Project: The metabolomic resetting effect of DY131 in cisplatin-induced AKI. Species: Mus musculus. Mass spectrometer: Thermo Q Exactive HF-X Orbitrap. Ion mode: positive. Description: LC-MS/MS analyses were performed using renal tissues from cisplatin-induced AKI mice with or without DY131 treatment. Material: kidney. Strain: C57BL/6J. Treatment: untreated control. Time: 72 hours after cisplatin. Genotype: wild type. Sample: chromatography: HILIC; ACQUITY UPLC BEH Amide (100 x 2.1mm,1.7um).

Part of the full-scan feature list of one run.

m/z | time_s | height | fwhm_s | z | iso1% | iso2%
199.0 | 356 | 4.9e4 | 22 | - | - | -
252.1 | 356 | 3.9e4 | 7 | - | - | -
288.2 | 356 | 3.8e4 | 16 | - | - | -
255.1 | 356 | 2.2e4 | 12 | - | - | -
308.2 | 356 | 1.7e4 | 22 | - | - | -
179.1 | 356 | 1.4e4 | 11 | - | - | -
97.1 | 357 | 2.3e5 | 11 | - | - | -
207.1 | 357 | 8.4e4 | 4 | - | - | -
256.2 | 357 | 7.9e4 | 11 | - | - | -
241.2 | 357 | 5.3e4 | 17 | - | - | -
320.2 | 357 | 3.6e4 | 5 | - | - | -
240.1 | 357 | 1.5e4 | 8 | - | - | -
70.1 | 357 | 1.5e4 | 23 | - | - | -
160.1 | 358 | 3.2e5 | 12 | - | - | -
124.1 | 358 | 8.1e4 | 11 | - | - | -
164.1 | 358 | 7.2e4 | 21 | - | - | -
370.2 | 358 | 2.8e4 | 9 | - | - | -
328.2 | 358 | 1.1e4 | 9 | - | - | -
88.1 | 359 | 6.5e4 | 24 | - | - | -
304.1 | 359 | 4.9e4 | 5 | - | - | -
250.1 | 359 | 2.0e4 | 8 | - | - | -
298.1 | 359 | 1.7e4 | 9 | - | - | -
258.1 | 359 | 1.5e4 | 7 | - | - | -
327.2 | 359 | 1.4e4 | 8 | - | - | -
242.1 | 360 | 1.6e5 | 7 | - | - | -
319.1 | 360 | 8.6e4 | 4 | - | - | -
219.1 | 360 | 3.1e4 | 7 | - | - | -
362.0 | 360 | 1.8e4 | 5 | - | - | -
83.1 | 361 | 3.3e5 | 12 | - | - | -
200.1 | 361 | 9.0e4 | 5 | - | - | -
125.1 | 361 | 9.0e4 | 27 | - | - | -
75.1 | 361 | 1.5e4 | 22 | - | - | -
141.1 | 362 | 2.2e5 | 27 | - | - | -
182.1 | 362 | 1.4e5 | 6 | 1 | 20 | -
157.1 | 362 | 8.8e4 | 24 | - | - | -
288.2 | 362 | 5.3e4 | 5 | - | - | -
172.1 | 362 | 4.5e4 | 7 | - | - | -
210.1 | 362 | 1.1e4 | 4 | - | - | -
128.1 | 363 | 2.6e5 | 28 | - | - | -
87.1 | 363 | 2.3e5 | 27 | - | - | -
301.1 | 363 | 7.9e4 | 4 | - | - | -
344.2 | 363 | 6.5e4 | 7 | - | - | -
234.1 | 363 | 4.8e4 | 11 | - | - | -
237.2 | 363 | 4.5e4 | 26 | - | - | -
194.2 | 363 | 4.2e4 | 25 | - | - | -
190.1 | 363 | 4.0e4 | 7 | - | - | -
209.2 | 363 | 3.1e4 | 12 | - | - | -
310.1 | 363 | 2.5e4 | 24 | - | - | -
273.1 | 364 | 1.7e5 | 4 | - | - | -
92.0 | 364 | 1.7e5 | 4 | - | - | -
101.1 | 364 | 1.6e5 | 28 | - | - | -
236.1 | 364 | 9.1e4 | 4 | - | - | -
226.2 | 364 | 7.1e4 | 18 | - | - | -
98.1 | 364 | 6.7e4 | 28 | - | - | -
223.0 | 364 | 6.3e4 | 7 | - | - | -
337.1 | 364 | 6.3e4 | 6 | - | - | -
220.1 | 364 | 4.9e4 | 4 | - | - | -
259.1 | 364 | 2.4e4 | 8 | - | - | -
376.1 | 364 | 1.9e4 | 5 | - | - | -
316.2 | 365 | 2.7e5 | 4 | - | - | -
315.2 | 365 | 6.0e4 | 4 | - | - | -
159.1 | 365 | 3.5e4 | 22 | - | - | -
272.1 | 365 | 1.4e4 | 6 | - | - | -
346.1 | 366 | 1.4e5 | 6 | - | - | -
215.1 | 366 | 1.2e5 | 6 | - | - | -
207.1 | 366 | 9.7e4 | 7 | - | - | -
297.1 | 366 | 5.7e4 | 6 | - | - | -
214.1 | 366 | 4.7e4 | 6 | - | - | -
300.1 | 366 | 4.3e4 | 5 | - | - | -
402.1 | 366 | 3.4e4 | 7 | - | - | -
469.1 | 367 | 2.9e5 | 3 | - | - | -
260.1 | 367 | 2.2e5 | 4 | - | - | -
112.1 | 367 | 2.1e5 | 27 | - | - | -
208.2 | 367 | 2.0e5 | 16 | - | - | -
138.1 | 367 | 1.1e5 | 5 | - | - | -
243.1 | 367 | 8.7e4 | 4 | - | - | -
262.1 | 367 | 8.2e4 | 7 | - | - | -
254.1 | 367 | 6.5e4 | 4 | - | - | -
224.1 | 367 | 3.2e4 | 4 | - | - | -
359.1 | 367 | 3.2e4 | 6 | - | - | -
161.1 | 367 | 3.5e5 | 4 | - | - | -
99.1 | 367 | 3.0e5 | 18 | - | - | -
131.0 | 367 | 2.4e5 | 8 | - | - | -
288.3 | 367 | 8.0e4 | 5 | - | - | -
142.1 | 367 | 7.9e4 | 6 | - | - | -
81.0 | 367 | 7.4e4 | 7 | - | - | -
282.0 | 370 | 3.5e5 | 4 | - | - | -
256.0 | 370 | 3.3e5 | 5 | - | - | -
175.0 | 370 | 2.8e5 | 5 | - | - | -
285.0 | 371 | 3.1e5 | 5 | - | - | -
203.0 | 371 | 2.1e5 | 7 | - | - | -
586.9 | 372 | 3.4e5 | 4 | - | - | -
356.9 | 372 | 3.0e5 | 5 | - | - | -
520.9 | 372 | 2.1e5 | 4 | - | - | -
345.0 | 372 | 1.7e5 | 5 | - | - | -
541.0 | 372 | 1.3e5 | 5 | - | - | -
422.9 | 373 | 2.7e5 | 5 | - | - | -
161.5 | 374 | 3.4e5 | 4 | - | - | -
380.9 | 374 | 2.0e5 | 5 | - | - | -
246.0 | 374 | 1.7e5 | 4 | - | - | -
